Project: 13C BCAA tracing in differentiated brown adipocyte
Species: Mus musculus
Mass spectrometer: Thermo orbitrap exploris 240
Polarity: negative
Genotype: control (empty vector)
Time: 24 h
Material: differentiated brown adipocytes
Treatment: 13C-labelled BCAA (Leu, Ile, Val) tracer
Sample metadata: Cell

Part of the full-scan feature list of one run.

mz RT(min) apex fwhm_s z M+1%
177.9057 3.73 8.3e4 10 - -
179.9026 3.73 7.3e4 5 - -
170.8333 3.73 7.3e4 15 - -
111.0201 3.75 5.2e5 41 - -
113.9914 3.75 2.3e5 32 - -
121.9441 3.75 2.2e5 12 - -
340.0268 3.75 9.9e4 4 - -
157.0367 3.76 4.4e5 6 - -
250.0254 3.76 2.9e5 3 - -
255.0624 3.76 2.6e5 5 - -
277.0444 3.76 1.6e5 3 - -
106.0411 3.76 1.5e5 31 - -
112.0041 3.76 9.3e4 27 - -
252.0224 3.76 9.1e4 3 - -
283.0607 3.76 7.5e4 4 - -
223.0824 3.77 1.9e5 7 - -
277.1399 3.79 1.3e5 3 - -
163.0400 3.79 1.1e5 3 - -
166.0146 3.79 8.8e4 42 - -
340.1349 3.79 8.3e4 3 - -
555.3507 3.79 8.1e4 7 - -
274.0701 3.80 2.9e5 12 1 10
239.0094 3.80 2.8e5 5 1 12
266.0284 3.80 2.8e5 4 1 11
163.0513 3.80 1.6e5 5 - -
103.0401 3.82 6.9e5 5 1 10
155.0018 3.82 5.8e5 40 - -
105.0468 3.82 3.9e5 4 - -
106.0502 3.82 3.2e5 4 - -
107.0535 3.82 2.0e5 4 - -
329.0117 3.82 8.3e4 4 - -
180.0280 3.82 7.8e4 24 - -
164.0578 3.83 1.9e5 6 - -
552.3312 3.83 1.8e5 7 - -
222.9644 3.83 1.2e5 13 - -
356.1031 3.83 1.1e5 29 - -
283.0508 3.83 9.4e4 17 1 22
319.0276 3.83 8.5e4 13 - -
201.0671 3.83 8.3e4 8 - -
305.0968 3.83 8.2e4 13 - -
129.0307 3.83 7.4e4 42 - -
462.2991 3.84 2.1e5 3 - -
478.2941 3.84 1.2e5 8 - -
178.0510 3.86 4.5e5 3 - -
301.0891 3.86 2.4e5 7 - -
207.9534 3.86 1.4e5 20 - -
276.0672 3.86 7.7e4 8 - -
436.2833 3.87 8.9e5 3 1 24
346.0460 3.87 1.3e5 16 1 22
474.0760 3.89 1.3e5 9 1 31
582.3788 3.89 1.1e5 3 - -
129.0194 3.89 1.0e5 18 - -
193.1096 3.90 8.5e5 4 1 5
580.3627 3.90 2.2e5 3 1 34
188.0929 3.90 1.5e5 4 - -
109.0408 3.90 1.2e5 38 - -
422.2676 3.90 9.6e4 3 - -
352.1299 3.90 9.1e4 7 - -
178.1181 3.90 8.7e4 4 - -
124.9841 3.90 7.8e4 40 - -
240.0363 3.90 7.5e4 38 - -
139.9846 3.91 4.1e5 4 - -
224.9622 3.91 2.7e5 5 - -
450.2627 3.91 2.0e5 6 1 28
412.1571 3.93 8.0e4 7 - -
197.9433 3.93 7.3e4 4 - -
554.3469 3.94 1.0e6 3 1 37
176.0387 3.94 7.7e5 4 - -
557.3214 3.94 1.7e5 3 1 46
530.3024 3.94 1.6e5 3 - -
500.2785 3.96 1.1e5 3 - -
552.3311 3.97 6.4e5 4 1 31
540.3311 3.97 1.8e5 3 1 27
543.3413 3.97 1.6e5 3 1 43
480.3098 3.97 1.2e5 3 - -
555.3054 3.97 1.2e5 3 - -
342.1303 3.97 1.2e5 7 - -
528.2866 3.97 1.1e5 3 - -
478.2940 3.98 4.9e5 3 1 28
177.9993 3.98 1.8e5 29 1 17
103.0311 3.98 1.3e5 9 - -
300.0397 3.98 8.0e4 3 - -
466.2940 4.00 1.1e5 3 - -
191.0578 4.00 9.2e4 3 - -
117.0558 4.01 4.9e5 5 1 4
120.0658 4.01 2.3e5 4 - -
76.0396 4.01 1.4e5 5 - -
121.0692 4.01 1.3e5 5 - -
464.2784 4.01 9.0e4 3 - -
119.0171 4.01 7.4e4 40 - -
112.9880 4.02 8.4e5 6 - -
452.2783 4.02 5.7e5 3 1 32
143.0350 4.02 9.2e4 13 - -
215.0328 4.02 8.3e4 10 - -
180.0335 4.04 7.9e4 3 - -
450.2626 4.05 8.2e5 3 1 26
71.0139 4.05 5.1e5 31 - -
133.0507 4.05 4.5e5 6 1 8
485.0921 4.05 2.7e5 4 1 35
191.0497 4.05 9.1e4 5 - -
224.0678 4.07 2.1e5 13 1 16
235.1817 4.08 1.4e5 42 - -
223.0824 4.11 1.5e5 6 1 8
325.0892 4.12 5.7e5 10 1 14
298.0701 4.12 2.9e5 6 1 12
181.0004 4.12 2.6e5 3 - -
164.0920 4.12 1.3e5 4 - -
112.9993 4.12 8.4e4 3 - -
151.0262 4.15 2.3e5 4 - -
252.0879 4.16 1.1e5 3 - -
448.3068 4.16 1.1e5 6 1 24
262.0602 4.16 7.6e4 5 - -
110.9758 4.18 1.1e6 3 - -
226.0834 4.18 2.3e5 5 1 9
103.0311 4.18 1.4e5 8 - -
286.1047 4.18 1.3e5 4 - -
258.0555 4.18 1.2e5 7 1 17
321.0513 4.18 9.7e4 6 - -
80.9652 4.19 8.5e5 4 - -
244.9408 4.19 2.6e5 3 - -
195.9534 4.19 2.6e5 4 - -
165.9428 4.19 2.6e5 4 - -
144.0303 4.19 1.2e5 3 - -
214.9302 4.19 9.2e4 3 - -
168.9344 4.19 7.4e4 4 - -
190.8594 4.21 9.7e4 22 - -
286.0506 4.21 9.2e4 32 - -
176.9811 4.22 7.9e4 26 - -
186.1136 4.23 1.4e5 4 - -
488.0917 4.23 1.4e5 6 1 26
89.0244 4.28 1.1e6 8 - -
116.9725 4.28 8.2e4 42 - -
283.0288 4.28 8.1e4 14 - -
267.0737 4.29 1.4e5 5 1 16
285.1193 4.29 1.3e5 6 - -
261.0748 4.29 7.9e4 6 - -
225.0980 4.29 7.8e4 6 - -
122.0726 4.30 8.7e5 4 - -
117.0558 4.30 2.0e5 5 - -
216.9813 4.30 7.9e4 5 - -
253.0329 4.32 1.8e5 23 - -
103.0311 4.32 9.9e4 5 - -
192.9586 4.32 8.8e4 28 - -
89.0244 4.33 1.1e6 8 - -
132.0295 4.33 2.0e5 18 - -
325.1077 4.33 7.4e4 3 - -
217.0031 4.35 7.4e5 32 1 6
156.9909 4.35 1.4e5 41 - -
219.9776 4.35 9.1e4 17 - -
163.0612 4.35 9.0e4 7 - -
174.9925 4.35 7.6e4 17 - -
172.9579 4.36 1.4e5 33 - -
299.0065 4.36 8.1e4 13 - -
90.0277 4.37 1.6e5 2 - -
189.0574 4.40 5.5e5 4 - -
188.0614 4.42 2.1e5 12 - -
213.0212 4.42 1.7e5 10 - -
307.0350 4.43 5.8e5 7 - -
288.9863 4.43 3.4e5 9 - -
243.9683 4.43 3.4e5 4 - -
174.0021 4.43 1.6e5 11 - -
157.1234 4.43 1.6e5 162 - -
272.0198 4.43 1.5e5 6 - -
177.9572 4.43 1.2e5 10 - -
71.0139 4.44 9.1e5 8 - -
293.0337 4.44 8.9e5 6 - -
190.0522 4.44 8.8e5 6 - -
787.2843 4.44 4.7e5 5 - -
217.0120 4.44 3.5e5 8 - -
222.0123 4.44 2.4e5 4 - -
192.9983 4.44 1.8e5 6 - -
172.0183 4.44 1.5e5 5 - -
114.0244 4.44 1.5e5 8 - -
512.3363 4.44 1.4e5 4 - -
155.0099 4.46 5.4e5 5 - -
291.0575 4.46 4.6e5 8 - -
433.1443 4.46 2.9e5 6 - -
185.0124 4.46 1.9e5 6 - -
115.0208 4.47 5.5e5 8 - -
202.0889 4.47 5.2e5 7 - -
187.0464 4.47 4.8e5 8 - -
261.0468 4.47 2.5e5 12 - -
247.0137 4.47 2.3e5 16 - -
120.0569 4.47 1.4e5 3 - -
253.0329 4.49 1.3e5 39 - -
171.0275 4.50 5.9e5 14 - -
119.0350 4.50 5.8e5 16 - -
224.0791 4.50 1.3e5 6 - -
189.0577 4.52 5.5e5 9 - -
277.0243 4.52 2.4e5 12 - -
202.0938 4.52 1.5e5 4 - -
225.9268 4.52 1.3e5 9 - -
182.9887 4.52 1.1e5 86 - -
179.9556 4.52 7.4e4 8 - -
118.0137 4.53 8.4e4 6 - -
99.0281 4.53 8.3e4 18 - -
111.0201 4.55 4.5e5 16 - -
325.0892 4.55 2.3e5 12 - -
244.0263 4.55 1.2e5 4 - -
189.9711 4.55 1.1e5 4 - -
214.0156 4.55 1.0e5 6 - -
258.0556 4.55 8.9e4 3 - -
177.9994 4.56 1.8e5 21 - -
257.0339 4.56 1.6e5 3 - -
266.0896 4.56 1.3e5 3 - -
216.9903 4.56 1.1e5 5 - -
231.0362 4.57 1.9e5 13 - -
117.0558 4.57 1.0e5 6 - -
72.0172 4.57 8.0e4 26 - -
171.0150 4.57 7.5e4 6 - -
164.0214 4.59 1.2e5 60 - -
113.9914 4.59 8.4e4 19 - -
284.0625 4.60 2.9e5 7 - -
160.0615 4.60 1.8e5 4 - -
189.0341 4.60 1.4e5 2 - -
257.0435 4.60 1.4e5 8 - -
179.0381 4.60 9.7e4 9 - -
188.0522 4.60 9.4e4 3 - -
293.0337 4.62 3.3e5 3 - -
167.0483 4.62 1.6e5 4 - -
204.0746 4.63 4.3e5 3 - -
201.0578 4.63 3.1e5 3 - -
219.0672 4.63 1.7e5 3 - -
73.0295 4.64 6.2e5 5 1 4
167.0488 4.64 4.8e5 3 - -
189.0487 4.64 1.8e5 3 - -
265.0428 4.64 1.1e5 3 - -
164.0387 4.64 1.0e5 3 - -
197.0853 4.64 1.0e5 3 - -
166.0455 4.64 7.5e4 3 - -
249.0653 4.64 7.4e4 4 - -
101.0244 4.66 1.1e6 8 1 11
296.0737 4.66 1.1e5 7 - -
526.1657 4.67 5.2e5 7 1 27
281.0603 4.67 8.4e4 7 - -
251.0747 4.67 7.9e4 13 - -
129.0307 4.67 7.4e4 42 - -
111.0201 4.70 4.7e5 45 - -
597.3052 4.70 2.6e5 7 1 32
114.0197 4.70 2.1e5 52 - -
155.0018 4.71 5.1e5 8 - -
103.0312 4.71 7.5e4 13 - -
242.0784 4.73 2.2e5 5 1 10
176.9811 4.74 8.9e4 20 - -
265.0429 4.74 8.0e4 5 - -
306.0582 4.75 4.1e5 5 1 16
328.0402 4.75 1.4e5 5 - -
571.2899 4.75 1.3e5 5 1 35
569.2737 4.75 1.2e5 6 1 36
219.9776 4.77 1.2e5 14 - -
201.0257 4.79 8.8e5 17 1 6
190.0722 4.79 5.4e5 3 1 10
299.0065 4.79 1.5e5 12 - -
283.0288 4.79 1.3e5 12 - -
192.9586 4.79 1.1e5 22 - -
71.0139 4.81 3.4e5 22 - -
204.0000 4.81 7.6e4 12 - -
185.0126 4.82 3.7e5 3 - -
88.0040 4.82 1.4e5 3 - -
143.9915 4.82 8.1e4 21 - -
321.0917 4.84 2.1e5 3 - -
368.0515 4.84 1.3e5 13 1 15
194.9060 4.84 1.3e5 6 - -
99.0064 4.84 9.9e4 12 - -
305.0564 4.85 2.5e5 21 - -
183.0160 4.85 1.8e5 5 - -
186.0456 4.86 9.5e5 3 1 10
119.9470 4.86 3.4e5 17 - -
96.9698 4.86 1.8e5 5 - -
92.9280 4.86 1.8e5 4 - -
221.0124 4.86 1.2e5 4 - -
94.9251 4.86 1.2e5 3 - -
341.0324 4.86 1.2e5 5 1 14
121.9441 4.86 1.0e5 34 - -
115.0060 4.86 7.8e4 10 - -
116.9725 4.88 1.0e5 23 - -
197.0430 4.91 5.4e5 21 - -
130.0510 4.92 8.7e5 3 - -
341.0834 4.93 1.0e5 7 - -
171.1156 4.95 5.9e5 2 1 10
209.9491 4.95 4.3e5 3 1 12
119.9470 4.95 3.3e5 8 - -
98.0248 4.95 3.1e5 12 - -
202.0737 4.95 2.1e5 8 - -
256.0941 4.95 1.5e5 5 1 18
124.9841 4.95 1.4e5 6 - -
224.0677 4.95 1.4e5 7 1 22
116.0354 4.95 1.2e5 4 - -
204.0641 4.95 1.2e5 5 - -
276.0661 4.95 1.1e5 15 - -
182.9301 4.95 9.2e4 7 - -
261.0552 4.96 9.4e5 7 1 14
147.0452 4.96 8.1e5 4 1 8
87.0200 4.96 5.3e5 7 - -
246.0749 4.96 4.2e5 6 1 12
202.0725 4.96 3.7e5 5 - -
189.0577 4.96 2.6e5 4 - -
203.0743 4.96 2.3e5 13 - -
150.0157 4.96 1.9e5 7 - -
273.0665 4.96 1.8e5 5 1 22
294.0404 4.96 1.7e5 7 - -
306.0836 4.96 1.5e5 9 1 21
125.8992 4.96 1.4e5 12 - -
222.0304 4.96 1.4e5 5 - -
91.0311 4.96 1.4e5 10 - -
132.8679 4.96 1.3e5 10 - -
179.0381 4.96 1.3e5 27 - -
208.9346 4.96 1.3e5 5 - -
351.1322 4.96 1.1e5 4 - -
170.1094 4.96 1.1e5 4 - -
309.0433 4.96 1.1e5 6 - -
319.0898 4.96 1.0e5 6 - -
526.1658 4.96 1.0e5 6 1 24
321.0513 4.96 9.5e4 7 - -
98.9668 4.96 8.7e4 7 - -
275.0346 4.96 8.4e4 7 - -
286.0506 4.96 8.2e4 7 - -
411.1411 4.96 7.8e4 5 - -
188.0613 4.96 7.5e4 4 - -
260.0594 4.96 7.3e4 5 - -
257.0437 4.96 7.3e4 12 - -
163.0717 4.97 1.0e6 3 1 12
173.1253 4.97 6.5e5 5 - -
204.0860 4.97 6.0e5 3 - -
123.9021 4.97 5.7e5 12 - -
160.0616 4.97 4.0e5 3 - -
330.1160 4.97 3.5e5 5 - -
114.9364 4.97 3.5e5 15 - -
261.0414 4.97 2.6e5 3 - -
125.9003 4.97 2.5e5 9 - -
202.0864 4.97 2.0e5 5 - -
88.0404 4.97 1.9e5 7 - -
322.0611 4.97 1.8e5 7 1 18
116.9345 4.97 1.5e5 14 - -
324.0510 4.97 1.4e5 12 1 18
162.0683 4.97 1.4e5 3 - -
336.0623 4.97 1.3e5 7 1 14
213.0517 4.97 1.3e5 7 - -
288.0606 4.97 1.2e5 3 - -
390.1433 4.97 1.1e5 3 - -
344.1347 4.97 1.1e5 4 - -
325.0892 4.97 1.1e5 14 - -
254.1252 4.97 9.2e4 5 - -
249.0493 4.97 8.3e4 8 - -
127.8974 4.97 8.2e4 23 - -
130.0510 4.99 1.1e6 4 1 11
183.0159 4.99 2.0e5 3 - -
195.0411 4.99 8.2e4 6 - -
256.0595 5.00 9.8e5 5 1 12
170.0239 5.00 2.5e5 8 - -
94.9251 5.00 1.5e5 7 - -
136.1074 5.00 1.4e5 7 - -
170.8332 5.00 1.1e5 9 - -
172.0210 5.00 7.8e4 7 - -
197.0430 5.03 5.8e5 7 - -
101.0244 5.03 5.6e5 26 - -
201.0882 5.04 1.4e5 7 - -
135.1042 5.06 4.0e5 4 1 14
383.1305 5.06 3.5e5 4 1 13
258.0751 5.06 1.8e5 5 - -
356.1114 5.06 1.7e5 4 1 21
278.1193 5.06 1.5e5 4 - -
294.0971 5.06 1.4e5 5 - -
86.0247 5.06 1.3e5 7 - -
212.0905 5.06 1.1e5 4 - -
252.0646 5.06 9.4e4 2 - -
288.0768 5.06 8.9e4 5 - -
272.0992 5.06 7.8e4 5 - -
242.0519 5.07 1.1e6 9 1 6
279.0836 5.07 4.6e5 3 1 11
285.0941 5.07 4.5e5 5 1 12
282.0846 5.07 2.4e5 4 - -
146.0282 5.07 1.6e5 6 - -
144.0303 5.07 1.3e5 4 - -
222.0983 5.07 1.0e5 5 - -
147.0493 5.07 7.7e4 3 - -
179.0561 5.08 3.8e5 15 - -
180.0336 5.08 9.4e4 7 - -
161.0091 5.10 1.1e5 5 - -
330.1157 5.11 9.8e5 4 1 10
303.0966 5.11 2.8e5 5 - -
305.0939 5.11 7.3e4 4 - -
398.1666 5.13 4.8e5 6 1 13
88.0404 5.13 4.1e5 2 - -
152.9959 5.13 1.5e5 4 - -
281.0877 5.13 1.3e5 4 - -
202.0715 5.14 6.0e5 4 - -
365.1561 5.14 3.4e5 3 - -
435.1984 5.14 3.1e5 4 - -
379.1720 5.14 2.9e5 4 - -
162.9824 5.14 2.9e5 57 - -
202.0676 5.14 2.6e5 8 - -
218.0923 5.14 2.0e5 9 - -
372.1062 5.14 2.0e5 3 - -
406.1522 5.14 1.3e5 4 - -
437.1799 5.14 1.0e5 6 - -
91.0311 5.14 9.1e4 4 - -
194.0458 5.14 7.9e4 11 - -
202.0844 5.15 1.1e6 9 - -
218.1103 5.15 8.9e5 9 - -
